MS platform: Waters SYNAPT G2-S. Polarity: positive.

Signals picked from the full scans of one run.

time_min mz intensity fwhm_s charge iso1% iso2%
4.43 328.212 5.5e3 12 - - -
4.51 193.062 2.8e4 13 - - -
4.51 293.138 1.7e4 13 - - -
4.51 391.133 1.7e4 13 1 17 -
4.51 184.057 1.3e4 13 - - -
4.51 269.136 1.1e4 17 - - -
4.51 400.081 1.0e4 13 - - -
4.51 272.073 6.2e3 20 - - -
4.51 310.086 5.1e3 28 1 23 -
4.51 431.122 5.0e3 13 1 25 -
4.51 366.143 4.9e3 33 - - -
4.51 403.089 4.6e3 33 - - -
4.51 386.125 4.0e3 33 - - -
4.51 147.117 2.7e3 17 - - -
4.57 172.976 4.0e3 20 - - -
4.65 330.228 1.6e5 13 - - -
4.65 285.185 4.4e3 21 - - -
4.65 235.132 2.9e3 28 - - -
4.71 411.162 4.7e3 16 - - -
4.71 137.988 4.5e3 194 - - -
4.84 249.073 1.8e4 15 - - -
4.84 121.065 5.8e3 23 - - -
4.84 385.146 3.1e3 28 - - -
4.90 286.202 1.8e6 12 1 14 -
4.90 227.128 5.5e4 12 - - -
4.90 249.110 8.5e3 15 - - -
4.90 144.103 3.7e3 73 - - -
4.90 203.107 3.4e3 15 - - -
4.98 267.120 2.6e4 16 1 14 -
4.98 501.099 1.0e4 16 - - -
4.98 151.076 3.9e3 13 - - -
4.98 333.131 3.5e3 12 - - -
5.04 303.086 3.4e4 25 - - -
5.04 450.178 9.5e3 20 - - -
5.04 461.105 7.4e3 16 - - -
5.04 180.102 5.4e3 16 - - -
5.04 325.068 4.8e3 16 - - -
5.12 330.227 3.1e4 12 - - -
5.12 190.933 4.9e3 170 - - -
5.18 195.913 5.0e3 96 - - -
5.18 268.911 4.0e3 76 - - -
5.18 429.172 3.7e3 28 - - -
5.25 299.128 5.8e3 25 - - -
5.31 297.167 3.3e3 20 - - -
5.37 463.157 1.8e5 12 - - -
5.37 151.076 4.2e4 16 - - -
5.37 247.133 1.6e4 16 - - -
5.37 240.065 1.6e4 20 - - -
5.37 265.142 9.3e3 15 - - -
5.37 485.138 5.0e3 15 - - -
5.37 113.964 4.7e3 190 - - -
5.37 223.094 3.1e3 48 - - -
5.45 497.141 1.9e4 20 - - -
5.45 115.054 4.0e3 16 - - -
5.51 286.202 8.3e4 13 1 16 -
5.51 227.128 3.3e3 13 - - -
5.59 306.170 1.9e4 16 - - -
5.59 371.167 1.4e4 13 - - -
5.59 328.212 1.3e4 16 - - -
5.64 310.202 8.2e4 17 - - -
5.72 125.096 3.7e3 15 - - -
5.78 454.206 2.4e5 20 - - -
5.78 369.151 1.3e4 17 - - -
5.78 298.201 1.1e4 17 - - -
5.78 387.162 4.6e3 25 - - -
5.78 374.253 3.9e3 25 - - -
5.84 330.227 8.2e4 12 1 28 5
5.84 267.121 7.0e3 12 - - -
5.84 341.120 4.7e3 15 - - -
5.92 565.260 5.4e4 17 - - -
5.92 469.203 3.3e4 17 - - -
5.92 451.156 1.2e4 29 - - -
5.92 450.176 1.0e4 29 - - -
5.92 519.219 9.1e3 15 - - -
5.92 489.247 7.6e3 25 - - -
5.92 330.173 6.1e3 17 - - -
5.92 293.173 4.9e3 29 - - -
5.92 137.060 4.1e3 25 - - -
5.92 303.195 3.7e3 25 - - -
5.92 235.169 3.7e3 20 - - -
5.92 269.136 3.7e3 17 - - -
5.92 235.132 3.7e3 17 - - -
5.92 372.237 3.1e3 20 1 22 -
5.98 313.219 6.5e4 22 - - -
5.98 180.102 1.9e4 17 1 12 -
5.98 203.107 1.4e4 25 - - -
5.98 463.156 1.4e4 13 - - -
5.98 165.091 1.2e4 17 - - -
5.98 247.133 1.1e4 17 - - -
5.98 229.123 7.9e3 12 - - -
5.98 263.127 6.4e3 22 - - -
5.98 151.076 5.4e3 22 - - -
5.98 245.117 4.8e3 17 - - -
5.98 275.125 4.3e3 20 - - -
5.98 201.128 4.2e3 22 - - -
5.98 173.132 2.8e3 17 - - -
6.06 310.201 2.0e6 17 1 16 -
6.06 251.128 4.6e4 17 1 12 -
6.06 229.086 3.1e4 25 - - -
6.06 273.110 1.4e4 17 1 17 -
6.06 332.183 1.3e4 17 1 18 -
6.06 308.186 1.2e4 17 - - -
6.06 501.229 1.2e4 22 - - -
6.06 455.187 1.1e4 21 1 27 -
6.06 385.146 7.3e3 17 - - -
6.06 453.209 6.8e3 53 - - -
6.06 412.284 6.4e3 29 - - -
6.06 204.087 6.2e3 17 - - -
6.06 131.086 5.0e3 41 - - -
6.06 411.199 3.9e3 33 - - -
6.06 427.157 2.8e3 12 - - -
6.12 300.217 9.5e5 12 1 15 -
6.12 464.191 4.1e5 25 1 21 -
6.12 145.065 1.0e5 17 - - -
6.12 563.244 1.0e5 25 - - -
6.12 329.211 5.0e4 25 - - -
6.12 486.173 2.2e4 34 - - -
6.12 115.054 2.1e4 17 - - -
6.12 163.075 1.4e4 17 - - -
6.12 253.143 1.0e4 25 1 16 -
6.12 117.070 9.0e3 17 - - -
6.12 139.112 8.8e3 12 - - -
6.12 189.090 8.8e3 29 - - -
6.12 207.102 8.8e3 25 - - -
6.12 299.200 6.3e3 25 - - -
6.12 119.086 5.9e3 17 - - -
6.12 161.096 5.3e3 17 - - -
6.12 147.080 4.3e3 17 - - -
6.12 471.219 3.5e3 25 - - -
6.12 105.070 2.8e3 37 - - -
6.21 458.207 2.4e4 21 - - -
6.21 455.224 7.8e3 16 - - -
6.21 205.159 5.5e3 24 - - -
6.21 315.232 4.8e3 24 - - -
6.21 297.221 3.7e3 41 - - -
6.21 527.246 3.3e3 21 - - -
6.21 187.148 3.3e3 42 - - -
6.21 133.102 3.3e3 58 - - -
6.21 449.178 3.2e3 25 - - -
6.26 411.162 3.2e4 17 1 20 -
6.26 398.253 1.5e4 21 - - -
6.26 297.167 9.9e3 17 - - -
6.26 121.102 9.0e3 17 - - -
6.26 235.132 8.0e3 17 - - -
6.26 281.173 5.5e3 25 - - -
6.26 217.032 5.0e3 17 - - -
6.26 360.274 4.9e3 25 - - -
6.26 409.146 4.7e3 25 - - -
6.26 269.190 4.3e3 25 - - -
6.26 316.158 3.5e3 33 - - -
6.26 333.243 3.4e3 21 - - -
6.26 159.117 3.0e3 79 - - -
6.32 288.160 1.1e5 25 - - -
6.32 365.121 7.7e4 16 1 15 -
6.32 505.240 3.9e4 16 1 26 -
6.32 285.181 2.4e4 16 - - -
6.32 477.172 1.9e4 21 - - -
6.32 271.206 1.8e4 16 1 21 -
6.32 535.250 1.8e4 21 - - -
6.32 253.195 1.1e4 16 1 20 -
6.32 165.091 1.1e4 16 - - -
6.32 490.264 1.1e4 16 1 30 -
6.32 310.141 1.0e4 29 1 25 -
6.32 359.262 9.8e3 12 - - -
6.32 149.096 8.7e3 29 - - -
6.32 245.154 4.7e3 16 - - -
6.32 229.143 3.9e3 46 - - -
6.32 317.136 3.2e3 29 - - -
6.32 279.157 2.9e3 61 - - -
6.41 336.217 6.6e4 13 - - -
6.41 354.227 6.6e3 25 1 24 -
6.41 123.117 6.4e3 17 - - -
6.41 413.177 6.1e3 42 - - -
6.41 397.147 5.8e3 29 - - -
6.41 389.119 5.6e3 21 - - -
6.41 289.105 5.3e3 29 - - -
6.41 349.199 4.6e3 33 - - -
6.41 275.127 4.5e3 17 - - -
6.41 151.112 3.7e3 29 - - -
6.41 130.050 2.8e3 25 - - -
6.47 367.136 1.2e5 13 1 16 -
6.47 344.243 4.3e4 22 - - -
6.47 199.022 2.3e4 21 1 6 -
6.47 400.269 2.1e4 17 - - -
6.47 287.201 1.7e4 17 - - -
6.47 353.157 9.5e3 25 - - -
6.47 453.172 8.9e3 17 - - -
6.47 478.207 8.3e3 24 - - -
6.47 351.141 8.2e3 24 - - -
6.47 293.137 7.6e3 17 - - -
6.47 503.224 7.5e3 24 - - -
6.47 191.106 5.6e3 25 - - -
6.47 277.142 5.6e3 33 - - -
6.47 549.265 5.2e3 29 1 30 -
6.47 305.186 5.1e3 17 - - -
6.47 237.148 4.3e3 29 - - -
6.47 547.250 4.2e3 12 - - -
6.47 172.976 4.0e3 33 - - -
6.47 481.206 4.0e3 45 - - -
6.55 302.233 4.1e5 17 1 15 -
6.55 529.261 2.2e4 17 - - -
6.55 153.128 1.6e4 20 - - -
6.55 135.117 1.1e4 17 - - -
6.55 317.211 8.2e3 22 - - -
6.55 507.256 7.3e3 51 - - -
6.55 439.192 6.9e3 37 - - -
6.55 533.235 5.9e3 22 - - -
6.55 299.236 3.9e3 29 - - -
6.55 277.216 3.7e3 22 - - -
6.55 177.092 3.6e3 29 - - -
6.55 425.178 2.8e3 24 - - -
6.61 274.144 2.1e4 22 - - -
6.61 465.171 6.8e3 29 - - -
6.61 437.178 3.4e3 41 1 23 -
6.61 297.129 2.8e3 29 - - -
6.61 553.260 2.8e3 41 - - -
6.69 314.233 1.1e6 16 1 16 -
6.69 356.243 4.9e4 20 1 20 -
6.69 204.087 1.8e4 16 - - -
6.69 476.190 1.6e4 29 - - -
6.69 138.055 1.3e4 16 - - -
6.69 459.220 1.3e4 16 - - -
6.69 430.295 9.6e3 16 - - -
6.69 326.232 4.2e3 16 - - -
6.69 295.152 3.2e3 58 - - -
6.75 338.232 8.8e4 17 - - -
6.75 451.193 6.1e3 17 1 25 -
6.75 149.096 5.9e3 17 - - -
6.81 358.259 1.3e6 17 - - -
6.81 316.248 3.1e4 12 - - -
6.81 357.278 1.9e4 20 - - -
6.81 219.175 1.2e4 20 - - -
6.81 591.313 1.2e4 20 - - -
6.81 391.136 1.1e4 25 - - -
6.81 321.168 1.0e4 25 - - -
6.81 355.263 7.2e3 24 - - -
6.81 161.133 7.1e3 20 - - -
6.81 533.270 6.9e3 37 - - -
6.81 589.297 6.4e3 24 - - -
6.81 435.199 5.0e3 24 1 26 -
6.81 373.273 4.6e3 29 - - -
6.81 519.219 4.6e3 17 - - -
6.81 147.117 3.8e3 29 - - -
6.81 183.119 3.5e3 32 - - -
6.81 137.132 3.4e3 25 - - -
6.81 543.328 2.9e3 17 - - -
6.89 535.286 1.3e5 13 - - -
6.89 257.227 9.0e4 17 - - -
6.89 441.209 2.6e4 17 1 22 -
6.89 283.242 1.7e4 13 - - -
6.89 369.151 7.9e3 17 - - -
6.89 453.172 7.7e3 25 - - -
6.89 300.159 6.1e3 16 - - -
6.89 412.284 5.8e3 24 - - -
6.89 175.148 4.5e3 17 - - -
6.89 323.183 3.3e3 17 - - -
6.89 265.178 3.2e3 24 - - -
6.89 189.164 3.1e3 29 - - -
6.95 328.248 2.6e5 17 - - -
6.95 291.120 1.9e4 13 - - -
6.95 251.128 1.3e4 12 - - -
6.95 340.248 1.1e4 17 - - -
6.95 233.190 1.1e4 22 - - -
6.95 261.110 7.7e3 20 1 14 -
7.03 414.300 1.2e5 17 1 26 -
7.03 489.245 7.7e4 22 - - -
7.03 255.211 6.5e4 17 - - -
7.03 437.214 4.6e4 17 1 20 -
7.03 454.292 4.5e4 20 - - -
7.03 409.149 3.1e4 17 - - -
7.03 273.221 1.6e4 22 - - -
7.03 413.178 8.4e3 20 - - -
7.03 393.151 7.3e3 12 - - -
7.03 203.180 7.0e3 22 - - -
7.03 339.268 6.3e3 17 - - -
7.03 479.224 5.4e3 17 - - -
7.03 215.180 4.5e3 20 - - -
7.03 523.250 4.0e3 17 - - -
7.03 145.102 3.6e3 79 - - -
7.03 199.149 3.5e3 29 - - -
7.09 384.274 6.5e3 13 - - -
7.09 511.250 4.4e3 17 - - -
7.17 415.152 6.5e3 15 - - -
7.23 342.264 2.7e4 17 1 22 -
7.23 513.266 1.4e4 25 1 24 -
7.23 430.295 1.3e4 33 - - -
7.23 355.263 1.3e4 17 - - -
7.23 517.219 5.8e3 12 - - -
7.23 373.273 5.1e3 12 - - -
7.23 257.226 4.7e3 17 - - -
7.23 491.260 3.7e3 20 - - -
7.23 279.231 3.0e3 17 - - -
7.28 591.312 1.5e4 20 - - -
7.28 357.279 1.4e4 15 1 25 -
7.36 288.290 1.7e4 12 1 19 -
7.36 271.188 2.8e3 13 - - -
7.42 437.215 1.7e4 16 - - -
7.42 435.198 3.8e3 20 - - -
7.42 479.274 3.4e3 25 - - -
7.42 419.204 3.4e3 13 - - -
7.50 416.315 6.4e4 25 - - -
7.50 405.224 3.2e3 13 - - -
7.56 493.276 3.9e3 12 1 32 -
7.56 449.250 3.9e3 20 1 20 -
7.56 268.263 3.2e3 15 - - -
7.64 209.117 1.1e5 23 - - -
7.83 316.321 1.2e4 16 - - -
8.02 337.235 3.0e3 20 - - -
8.10 307.188 4.8e3 12 - - -
8.16 359.240 5.0e4 12 - - -
8.16 332.331 4.8e3 16 - - -
8.49 139.988 4.7e3 146 - - -
8.62 365.136 3.2e4 16 1 23 -
8.62 335.219 3.8e3 25 - - -
8.62 381.108 2.8e3 25 - - -
8.68 335.125 2.2e4 12 - - -
8.68 351.099 9.3e3 12 - - -
8.68 313.235 7.2e3 15 - - -
8.68 269.209 6.6e3 25 - - -
8.68 625.363 3.8e3 20 - - -
8.76 527.292 7.5e3 20 - - -
8.76 727.431 6.8e3 13 - - -
8.76 566.329 4.8e3 17 - - -
8.76 595.349 3.3e3 20 - - -
8.76 571.320 2.9e3 12 - - -
8.82 301.141 4.1e4 17 - - -
8.82 661.393 2.3e4 17 - - -
8.82 639.378 1.7e4 17 - - -
8.82 617.367 7.0e3 17 - - -
8.82 647.367 6.0e3 24 - - -
8.90 485.289 7.8e3 13 - - -
8.90 573.340 5.0e3 12 - - -
8.96 771.485 1.3e4 17 1 42 -
9.04 683.433 9.5e3 15 - - -
9.04 327.251 6.5e3 15 - - -
9.04 283.225 6.3e3 15 - - -
9.04 678.477 2.8e3 17 - - -
9.10 331.225 7.7e3 17 - - -
9.10 350.267 7.5e3 15 - - -
9.10 375.251 6.2e3 17 - - -
9.10 463.302 5.3e3 25 - - -
9.10 507.328 3.6e3 12 1 35 -
9.15 363.251 4.4e3 12 - - -
9.23 297.240 1.4e4 25 1 17 -
9.37 341.266 9.1e3 21 1 21 -
9.37 385.292 4.8e3 17 - - -
9.37 491.297 3.1e3 13 - - -
9.37 429.318 2.9e3 17 - - -
9.51 311.256 6.8e4 12 1 16 -
9.51 355.282 2.4e4 20 1 22 -
9.51 327.230 4.7e3 17 - - -
9.51 373.233 2.8e3 24 - - -
9.57 256.264 2.1e4 17 - - -
9.57 144.102 4.2e3 97 - - -
9.63 399.308 6.6e3 25 - - -
9.63 337.235 5.3e3 20 - - -
9.63 443.334 4.7e3 20 - - -
9.63 487.359 3.7e3 20 - - -
9.71 369.261 3.1e3 37 - - -
9.77 184.889 2.9e3 106 - - -
9.85 325.271 1.2e4 21 1 18 -
9.85 369.297 3.9e3 20 - - -
9.90 550.627 2.3e4 12 1 37 -
10.10 170.097 6.8e3 237 - - -
10.18 284.295 3.1e3 16 - - -
10.24 311.126 2.7e3 25 1 22 -
10.51 524.360 2.7e3 20 - - -
10.65 413.266 1.9e4 16 1 23 -
10.65 393.297 1.7e4 13 - - -
10.65 429.240 1.2e4 16 1 29 6
10.65 409.271 5.0e3 13 - - -
11.12 441.297 4.7e3 25 1 25 -
11.18 217.105 5.7e3 245 1 14 -
11.18 457.270 3.8e3 25 1 34 -
11.25 173.079 6.6e3 249 1 10 -
11.86 229.141 4.5e3 249 - - -
12.19 610.182 1.5e4 13 1 54 46
12.38 215.126 3.6e3 245 - - -
12.52 684.201 5.1e3 20 1 58 56
12.58 273.167 2.7e3 241 - - -
12.79 124.087 1.1e4 237 - - -
12.79 685.432 3.5e3 15 - - -
12.79 701.408 3.4e3 23 - - -
13.18 102.128 2.7e3 17 - - -
13.26 158.964 7.6e3 25 - - -
13.26 103.956 5.5e3 129 - - -
13.26 258.899 5.4e3 17 - - -
13.26 230.141 4.8e3 20 - - -
13.26 128.144 3.8e3 15 - - -
13.26 194.118 3.7e3 15 1 12 -
13.26 394.874 3.2e3 17 - - -
13.26 122.925 3.2e3 17 - - -
13.32 118.087 5.6e3 17 - - -
13.46 101.950 4.3e3 13 - - -
13.46 108.962 2.8e3 16 - - -
13.52 133.930 5.5e3 13 - - -
13.65 113.964 2.2e4 39 - - -
13.65 141.959 4.5e3 39 - - -
13.79 137.988 1.6e4 39 1 7 -
